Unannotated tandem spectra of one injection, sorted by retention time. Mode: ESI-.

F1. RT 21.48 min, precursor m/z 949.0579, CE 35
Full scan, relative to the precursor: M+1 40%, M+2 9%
m/z 930.7188 = 1000, 912.7934 = 700, 299.0391 = 108, 902.9700 = 85, 894.7853 = 30, 601.0759 = 28, 884.8536 = 27, 316.9543 = 21.

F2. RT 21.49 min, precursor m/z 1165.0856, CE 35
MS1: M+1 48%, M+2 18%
m/z 951.0743 = 1000, 1146.5938 = 651, 1133.1544 = 419, 1037.8414 = 334, 1132.5319 = 237, 1098.6749 = 213.

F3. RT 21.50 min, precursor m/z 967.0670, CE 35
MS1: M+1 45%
m/z 948.6965 = 1000, 904.8548 = 287, 347.0654 = 126, 814.6544 = 112, 877.1037 = 86, 631.8216 = 72, 923.1403 = 68, 949.4717 = 67, 635.1710 = 65, 930.9009 = 52, 886.9485 = 51, 643.1467 = 46, 819.2322 = 41, 756.9010 = 35, 460.8922 = 29, 753.6409 = 29, 656.6899 = 28, 859.0481 = 28.

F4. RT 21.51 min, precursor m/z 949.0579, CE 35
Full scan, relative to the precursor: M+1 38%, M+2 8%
m/z 930.7872 = 1000, 912.7976 = 716, 930.1833 = 100, 299.0424 = 100, 902.8817 = 69, 884.8871 = 36, 601.2251 = 30, 894.8926 = 25, 868.8239 = 22.

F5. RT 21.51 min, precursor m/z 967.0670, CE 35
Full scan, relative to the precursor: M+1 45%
m/z 949.7421 = 1000, 948.8869 = 458, 905.6353 = 418, 934.8023 = 168, 643.0345 = 96, 931.5579 = 95, 815.1393 = 92, 930.6959 = 87, 953.6035 = 63, 635.1788 = 61, 434.9260 = 59, 951.0190 = 56, 719.9695 = 54, 835.5804 = 53, 935.6484 = 52, 604.5767 = 49, 301.1144 = 41, 620.2614 = 39.

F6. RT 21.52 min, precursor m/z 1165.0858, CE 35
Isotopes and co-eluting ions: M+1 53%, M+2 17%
m/z 1120.8696 = 1000, 985.1440 = 448, 559.1636 = 402, 1132.5437 = 323, 588.0881 = 297, 948.5094 = 272, 910.8428 = 247, 950.6611 = 244.

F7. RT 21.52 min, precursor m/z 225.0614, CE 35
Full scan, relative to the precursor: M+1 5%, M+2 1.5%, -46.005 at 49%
m/z 178.9705 = 1000, 207.1387 = 39.

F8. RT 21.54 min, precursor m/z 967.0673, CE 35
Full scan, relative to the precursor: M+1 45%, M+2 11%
m/z 948.8393 = 1000, 886.8972 = 182, 935.2932 = 177, 635.2714 = 156, 905.0426 = 123, 916.9434 = 122, 930.9586 = 84, 303.2365 = 82, 496.9785 = 82, 656.7455 = 49, 617.4384 = 48, 933.9607 = 48, 763.8130 = 45, 929.2819 = 45, 399.2142 = 45, 797.1699 = 41, 669.1014 = 37, 836.5178 = 37.

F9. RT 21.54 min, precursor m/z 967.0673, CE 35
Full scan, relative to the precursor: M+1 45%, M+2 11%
m/z 949.7886 = 1000, 934.8105 = 115, 735.7549 = 103, 445.2355 = 98, 905.4334 = 92, 300.9343 = 92, 782.8153 = 76, 935.8506 = 67, 923.7033 = 67, 306.2310 = 66, 889.6572 = 56, 879.4293 = 55, 619.8742 = 49, 918.5218 = 46, 797.3159 = 44, 906.1411 = 42, 400.0164 = 41, 815.1411 = 39.

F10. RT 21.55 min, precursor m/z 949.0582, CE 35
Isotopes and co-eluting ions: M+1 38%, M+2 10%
m/z 930.7508 = 1000, 912.7335 = 705, 298.9749 = 85, 902.8087 = 67.

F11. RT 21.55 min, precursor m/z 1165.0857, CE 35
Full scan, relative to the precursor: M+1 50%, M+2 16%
m/z 1147.1047 = 1000, 948.8160 = 562, 1039.2424 = 490, 913.7716 = 436, 949.6842 = 408, 564.8568 = 390, 1129.3643 = 358, 930.8115 = 253, 941.1658 = 221, 1077.1979 = 217, 575.0701 = 206, 897.4445 = 190, 1045.2063 = 158, 1121.3152 = 146, 951.2797 = 128, 1102.2799 = 112.

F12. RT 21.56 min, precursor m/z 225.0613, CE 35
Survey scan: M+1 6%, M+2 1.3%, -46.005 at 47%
m/z 178.9580 = 1000, 207.1083 = 39.

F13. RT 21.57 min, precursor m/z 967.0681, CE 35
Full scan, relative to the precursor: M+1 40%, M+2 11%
m/z 948.7253 = 1000, 934.7865 = 144, 904.7626 = 128, 633.0098 = 79, 300.9615 = 78, 642.7556 = 63, 685.2595 = 51, 423.0450 = 32, 905.4637 = 27, 736.9333 = 25, 922.7388 = 25, 923.3829 = 25, 599.0615 = 23, 797.1208 = 23, 657.0871 = 21, 907.2599 = 21, 947.3502 = 21, 615.4709 = 21.

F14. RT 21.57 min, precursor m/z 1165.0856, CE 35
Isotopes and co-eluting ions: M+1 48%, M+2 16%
m/z 1146.9142 = 1000, 950.9276 = 275, 1102.1658 = 270, 948.7227 = 254, 1132.6541 = 241, 1026.5503 = 186, 1013.4846 = 156, 876.8030 = 155, 506.4646 = 139, 923.5880 = 124, 986.8491 = 123, 630.8822 = 123, 1070.5076 = 115, 1024.7916 = 115, 1011.1515 = 107, 1046.3730 = 107, 1076.4767 = 83, 985.2405 = 66.

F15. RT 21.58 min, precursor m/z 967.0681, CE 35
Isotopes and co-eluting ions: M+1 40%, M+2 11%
m/z 949.5939 = 1000, 934.7357 = 180, 905.8521 = 164, 857.1016 = 88, 643.0140 = 68, 931.8374 = 58, 657.7505 = 53, 935.6529 = 52, 814.0798 = 50, 948.3855 = 46, 912.6110 = 45, 632.5860 = 43, 641.3749 = 43, 877.1382 = 43, 924.0139 = 35, 471.0739 = 33, 944.2629 = 32, 849.3093 = 31.

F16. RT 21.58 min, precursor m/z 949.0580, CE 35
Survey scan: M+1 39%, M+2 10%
m/z 930.6771 = 1000, 912.8382 = 617, 299.1306 = 84, 912.1915 = 75, 902.8736 = 72, 884.8532 = 41, 894.6573 = 24, 601.0661 = 23.

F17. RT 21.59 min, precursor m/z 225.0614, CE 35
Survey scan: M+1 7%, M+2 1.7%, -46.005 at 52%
m/z 179.0075 = 1000, 207.0916 = 62.

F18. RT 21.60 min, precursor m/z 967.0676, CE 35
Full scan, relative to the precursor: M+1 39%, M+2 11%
m/z 948.7880 = 1000, 934.8877 = 189, 933.7925 = 121, 904.8994 = 115, 865.7606 = 102, 804.8453 = 99, 643.1989 = 74, 860.2249 = 72, 920.9134 = 67, 676.8399 = 65, 815.0882 = 59, 781.2915 = 56, 923.1086 = 54, 586.7578 = 51, 364.8393 = 51, 912.7562 = 49, 778.3853 = 48, 577.2433 = 46.

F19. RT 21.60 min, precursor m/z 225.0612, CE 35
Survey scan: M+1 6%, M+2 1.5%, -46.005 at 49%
m/z 179.0552 = 1000, 207.0899 = 54.

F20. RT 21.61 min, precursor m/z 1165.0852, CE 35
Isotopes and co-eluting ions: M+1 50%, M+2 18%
m/z 951.0880 = 1000, 1079.6947 = 980, 985.1910 = 800, 1146.7101 = 633, 1009.1819 = 580, 1017.4885 = 515, 887.2814 = 422, 949.0038 = 401, 1132.8518 = 338, 1120.5878 = 316, 1102.8854 = 315, 930.7180 = 310, 1111.0168 = 250, 941.3597 = 249, 977.6251 = 249, 1089.1226 = 204, 1072.8063 = 182.

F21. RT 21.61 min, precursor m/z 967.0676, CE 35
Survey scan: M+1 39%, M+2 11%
m/z 949.5740 = 1000, 935.8998 = 751, 905.5646 = 379, 937.8040 = 267, 908.0748 = 261, 852.6558 = 212, 637.0131 = 163, 945.2661 = 162, 815.4696 = 155, 767.1880 = 149, 786.2991 = 140, 601.0071 = 134, 585.2886 = 114, 299.9651 = 108, 747.4156 = 107, 824.1445 = 100, 349.9623 = 98, 633.3181 = 86.

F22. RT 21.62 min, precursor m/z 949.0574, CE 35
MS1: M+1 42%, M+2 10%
m/z 930.7983 = 1000, 912.7858 = 723, 299.0184 = 93, 902.8787 = 76, 884.9045 = 34, 601.0207 = 30.

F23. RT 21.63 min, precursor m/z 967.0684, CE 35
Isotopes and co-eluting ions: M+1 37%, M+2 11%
m/z 948.6581 = 1000, 934.8162 = 196, 904.9929 = 165, 889.9680 = 137, 301.0160 = 106, 930.9349 = 89, 461.0350 = 76, 951.1151 = 66, 656.9933 = 58, 347.1497 = 44, 617.2281 = 39, 891.1774 = 38, 922.9034 = 36, 468.5242 = 36, 635.2246 = 33, 721.3085 = 33, 859.2348 = 31, 903.9896 = 28.

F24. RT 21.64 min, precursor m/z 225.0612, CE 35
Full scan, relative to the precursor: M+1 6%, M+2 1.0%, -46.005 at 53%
m/z 178.9741 = 1000, 207.0255 = 50.

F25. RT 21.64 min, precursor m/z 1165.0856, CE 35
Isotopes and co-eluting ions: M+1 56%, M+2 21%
m/z 1146.8309 = 1000, 948.6956 = 735, 994.8413 = 733, 1134.1892 = 709, 1040.8462 = 564, 816.1407 = 502, 1012.5519 = 495, 793.3137 = 383, 1053.9044 = 312, 1084.8666 = 312, 1071.3579 = 308, 932.7623 = 290, 950.6838 = 244, 1075.1648 = 241, 1120.9467 = 219, 1044.7513 = 219, 1146.1993 = 218, 722.1226 = 218.

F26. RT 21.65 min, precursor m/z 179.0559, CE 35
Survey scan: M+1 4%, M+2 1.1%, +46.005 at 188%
m/z 161.0659 = 1000, 143.0163 = 522, 88.9374 = 424, 119.0229 = 315, 130.8971 = 189, 87.0500 = 129, 148.8860 = 108, 135.0103 = 104, 113.0199 = 85, 125.0605 = 84, 159.0466 = 69, 101.0710 = 53, 141.0722 = 42, 117.0343 = 39, 70.9883 = 38, 107.0356 = 35, 99.0345 = 33.

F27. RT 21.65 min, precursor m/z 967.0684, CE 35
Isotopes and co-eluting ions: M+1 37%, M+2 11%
m/z 949.7512 = 1000, 905.9315 = 159, 602.4343 = 147, 731.1362 = 128, 946.9705 = 122, 911.7803 = 115, 952.0760 = 103, 890.6849 = 102, 887.8932 = 80, 921.0563 = 79, 732.7247 = 78, 643.8047 = 78, 924.1172 = 78, 822.1934 = 65, 844.2178 = 65, 570.3820 = 59, 937.4210 = 59, 934.9848 = 53.

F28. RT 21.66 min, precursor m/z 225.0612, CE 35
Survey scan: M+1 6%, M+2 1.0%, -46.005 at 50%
m/z 178.9490 = 1000, 207.0273 = 57.

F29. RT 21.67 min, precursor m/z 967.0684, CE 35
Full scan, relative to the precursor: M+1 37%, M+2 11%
m/z 948.7646 = 1000, 934.8879 = 196, 904.8140 = 101, 643.1511 = 80, 946.0503 = 74, 629.0192 = 64, 887.2459 = 56, 913.9940 = 50, 656.9866 = 48, 648.3008 = 43, 936.2397 = 39, 669.1545 = 38, 574.2894 = 37, 815.3723 = 29, 923.1014 = 27, 673.6974 = 27, 880.5479 = 27, 937.3417 = 25.

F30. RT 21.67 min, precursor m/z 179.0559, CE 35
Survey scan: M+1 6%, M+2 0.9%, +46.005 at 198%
m/z 161.0343 = 1000, 143.0559 = 438, 88.9564 = 436, 118.9253 = 226, 113.0733 = 108, 131.0484 = 99, 87.1222 = 91, 148.8835 = 73, 159.0830 = 67, 117.0018 = 64, 135.0788 = 46, 141.0469 = 38, 125.0169 = 36, 101.1158 = 35, 70.9564 = 34.

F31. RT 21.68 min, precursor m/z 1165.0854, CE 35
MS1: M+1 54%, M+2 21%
m/z 815.2085 = 1000, 793.3417 = 569, 816.3184 = 536, 1088.8344 = 425, 932.9280 = 418, 1102.8400 = 323, 1068.0927 = 300, 797.1190 = 289, 993.8689 = 278, 1043.0754 = 232, 419.9846 = 230, 467.2131 = 207, 1136.9709 = 177, 1128.0664 = 164, 1146.2231 = 155, 985.1373 = 153, 1120.9207 = 153, 948.9713 = 141.

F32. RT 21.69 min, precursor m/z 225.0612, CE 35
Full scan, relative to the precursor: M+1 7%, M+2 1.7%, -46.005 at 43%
m/z 178.9793 = 1000, 207.0616 = 65, 181.1566 = 36, 165.1712 = 25.

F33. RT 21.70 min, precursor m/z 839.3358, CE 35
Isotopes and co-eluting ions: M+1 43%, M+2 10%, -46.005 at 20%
m/z 793.1642 = 1000.

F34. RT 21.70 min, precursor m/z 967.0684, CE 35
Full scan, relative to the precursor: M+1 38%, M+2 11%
m/z 948.8600 = 1000, 935.0027 = 433, 878.9864 = 160, 353.2841 = 105, 798.8865 = 103, 300.8030 = 96, 904.6380 = 96, 632.8952 = 91, 848.9390 = 66, 812.3453 = 62, 916.7510 = 62, 677.2232 = 60, 569.2573 = 59, 909.3008 = 58, 796.8959 = 57, 876.9365 = 55, 348.8163 = 48, 931.0228 = 48.

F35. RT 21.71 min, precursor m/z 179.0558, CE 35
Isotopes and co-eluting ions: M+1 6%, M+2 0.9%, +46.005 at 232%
m/z 160.9690 = 1000, 88.9698 = 359, 143.0449 = 357, 119.0148 = 206, 130.8465 = 149, 148.8766 = 118, 113.0277 = 88, 86.9695 = 86, 101.0922 = 71, 116.9612 = 64, 134.9800 = 52, 159.0040 = 36, 141.0658 = 27.

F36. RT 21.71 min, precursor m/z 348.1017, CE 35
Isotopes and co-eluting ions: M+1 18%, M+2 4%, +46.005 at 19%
m/z 207.0169 = 1000, 304.0560 = 838.

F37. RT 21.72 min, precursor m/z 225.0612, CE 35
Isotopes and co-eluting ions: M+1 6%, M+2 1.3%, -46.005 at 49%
m/z 179.0410 = 1000, 207.1485 = 75, 181.0143 = 48, 165.1340 = 38.

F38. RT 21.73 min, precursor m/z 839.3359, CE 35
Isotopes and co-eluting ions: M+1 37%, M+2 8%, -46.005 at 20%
m/z 793.1235 = 1000, 599.6197 = 50, 809.3776 = 26.

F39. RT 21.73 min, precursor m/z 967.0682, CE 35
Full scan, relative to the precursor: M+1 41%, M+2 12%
m/z 948.7322 = 1000, 930.6529 = 325, 301.0186 = 224, 904.9594 = 207, 934.9056 = 197, 917.0760 = 180, 643.1246 = 139, 299.0701 = 117, 340.1609 = 96, 815.3134 = 91, 741.0586 = 73, 647.2221 = 68, 492.5294 = 64, 603.3825 = 64, 887.0439 = 64, 918.4684 = 59, 886.2237 = 55, 635.4628 = 55.

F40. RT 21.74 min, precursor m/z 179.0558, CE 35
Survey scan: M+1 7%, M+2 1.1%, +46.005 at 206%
m/z 161.0359 = 1000, 88.9484 = 389, 143.0413 = 316, 118.9366 = 237, 113.0587 = 115, 101.0192 = 64, 131.0990 = 63, 135.0232 = 57, 87.0811 = 49, 117.1178 = 46, 159.0936 = 46, 149.1377 = 40, 106.9408 = 39, 125.0254 = 37, 71.0588 = 23.

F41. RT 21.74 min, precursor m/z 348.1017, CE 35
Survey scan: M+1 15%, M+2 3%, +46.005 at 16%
m/z 207.1117 = 1000, 304.0478 = 854.

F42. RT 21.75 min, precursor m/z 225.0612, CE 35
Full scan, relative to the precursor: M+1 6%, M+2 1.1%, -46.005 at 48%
m/z 179.0455 = 1000, 207.0957 = 54, 181.0955 = 52, 165.1580 = 36.

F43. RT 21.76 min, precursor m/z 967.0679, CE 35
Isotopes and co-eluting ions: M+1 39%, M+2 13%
m/z 948.6500 = 1000, 905.0297 = 355, 935.0309 = 203, 642.7456 = 197, 537.3929 = 169, 701.9160 = 167, 492.9612 = 160, 301.0882 = 154, 591.0465 = 149, 494.1945 = 148, 614.3540 = 124, 873.4655 = 119, 923.0182 = 102, 657.0217 = 90, 890.6074 = 90, 303.9740 = 84, 570.8540 = 73, 590.4288 = 67.

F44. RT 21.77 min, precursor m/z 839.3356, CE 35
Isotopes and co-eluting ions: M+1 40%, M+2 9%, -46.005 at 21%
m/z 793.2442 = 1000, 821.5384 = 53, 599.5743 = 43, 822.4037 = 29, 808.0743 = 27, 809.3788 = 25.

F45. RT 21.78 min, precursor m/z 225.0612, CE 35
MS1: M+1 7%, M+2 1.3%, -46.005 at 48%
m/z 178.9522 = 1000, 207.1142 = 57, 181.1822 = 35, 165.0527 = 25.

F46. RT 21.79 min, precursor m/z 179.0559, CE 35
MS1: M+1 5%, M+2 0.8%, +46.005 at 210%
m/z 161.0734 = 1000, 143.0556 = 561, 88.9853 = 543, 118.9686 = 349, 112.8945 = 132, 87.0123 = 102, 130.9722 = 94, 148.9561 = 86, 100.9915 = 85, 135.0349 = 77, 159.0160 = 63, 117.0314 = 57, 140.9599 = 38, 124.9885 = 34, 70.8878 = 29.

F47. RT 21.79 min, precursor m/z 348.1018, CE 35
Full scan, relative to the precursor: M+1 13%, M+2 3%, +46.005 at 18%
m/z 207.0396 = 1000, 304.1033 = 833.

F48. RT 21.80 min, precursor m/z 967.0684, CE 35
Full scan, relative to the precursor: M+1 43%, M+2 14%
m/z 948.6902 = 1000, 935.0822 = 601, 464.9938 = 357, 949.3867 = 329, 904.9849 = 312, 301.0681 = 182, 302.1057 = 172, 798.6086 = 171, 930.6287 = 158, 303.3016 = 137, 906.1612 = 123, 806.5416 = 107, 797.1784 = 96, 902.9271 = 90, 908.1663 = 86, 662.2605 = 76, 408.2546 = 76, 876.9844 = 70.

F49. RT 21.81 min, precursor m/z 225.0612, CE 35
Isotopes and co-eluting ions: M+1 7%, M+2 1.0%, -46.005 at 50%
m/z 178.9493 = 1000, 207.1048 = 70, 181.1805 = 29, 165.1330 = 21.

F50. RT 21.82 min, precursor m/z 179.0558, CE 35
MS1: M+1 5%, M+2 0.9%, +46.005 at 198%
m/z 161.0200 = 1000, 143.0111 = 455, 89.0771 = 347, 118.9224 = 334, 113.0803 = 125, 131.0786 = 99, 149.0284 = 80, 158.9327 = 77, 87.0945 = 70, 125.0548 = 66, 100.9785 = 64, 116.9742 = 61, 71.0874 = 51, 134.9830 = 42, 141.0473 = 28.

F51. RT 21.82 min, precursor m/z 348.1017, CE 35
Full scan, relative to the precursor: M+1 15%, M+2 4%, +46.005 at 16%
m/z 207.1047 = 1000, 304.0353 = 812.

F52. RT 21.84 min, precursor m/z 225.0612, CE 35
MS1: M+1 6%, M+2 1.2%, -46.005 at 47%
m/z 178.9715 = 1000, 207.1385 = 50, 181.1473 = 33.

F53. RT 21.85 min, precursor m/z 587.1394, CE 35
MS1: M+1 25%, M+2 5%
m/z 289.1320 = 1000, 435.1520 = 349, 449.0539 = 195, 315.1642 = 103, 245.1935 = 78, 297.1378 = 74, 461.0703 = 48, 271.1194 = 35, 203.2052 = 28, 441.0635 = 28.

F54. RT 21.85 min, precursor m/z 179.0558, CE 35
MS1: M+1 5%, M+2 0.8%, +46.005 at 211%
m/z 161.0638 = 1000, 143.0734 = 503, 89.0164 = 467, 119.1036 = 251, 87.1095 = 158, 130.9836 = 156, 113.1310 = 106, 149.0070 = 78, 101.0630 = 65, 117.0319 = 51, 141.0936 = 47, 135.1100 = 41, 106.8833 = 40, 159.0511 = 37, 71.0898 = 27.

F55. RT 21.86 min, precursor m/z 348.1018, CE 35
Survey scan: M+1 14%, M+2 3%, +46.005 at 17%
m/z 207.1550 = 1000, 304.1190 = 914.

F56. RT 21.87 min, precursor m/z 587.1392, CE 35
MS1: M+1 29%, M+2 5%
m/z 289.0875 = 1000, 435.0795 = 397, 449.2009 = 203, 315.0906 = 114, 245.1068 = 75, 297.0573 = 66, 461.1241 = 49, 271.1003 = 36, 441.1020 = 29, 203.1878 = 24, 205.0822 = 21, 543.1630 = 20.

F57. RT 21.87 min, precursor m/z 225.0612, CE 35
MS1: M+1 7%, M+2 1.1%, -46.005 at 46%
m/z 178.9462 = 1000, 207.1061 = 57.

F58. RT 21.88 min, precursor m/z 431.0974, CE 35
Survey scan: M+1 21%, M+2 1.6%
m/z 311.0850 = 1000, 341.1136 = 65.

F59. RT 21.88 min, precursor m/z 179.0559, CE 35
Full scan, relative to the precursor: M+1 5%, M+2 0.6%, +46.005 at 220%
m/z 161.0709 = 1000, 143.0744 = 459, 88.9832 = 369, 118.9743 = 233, 158.9995 = 109, 86.9575 = 106, 131.1060 = 102, 113.0610 = 90, 117.1085 = 75, 100.9920 = 63, 124.9918 = 56, 148.9219 = 47, 141.1417 = 36, 134.9860 = 30, 70.9834 = 25.

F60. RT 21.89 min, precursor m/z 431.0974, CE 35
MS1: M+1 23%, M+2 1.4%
m/z 311.0937 = 1000, 341.1108 = 64.

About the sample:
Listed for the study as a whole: Jatropha curcas, blank sample
Instrument: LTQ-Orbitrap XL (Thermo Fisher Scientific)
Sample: dev stage: stage 2; organism: Jatropha curcas; isolate: KDRI2022_SE15_JC0002
Study: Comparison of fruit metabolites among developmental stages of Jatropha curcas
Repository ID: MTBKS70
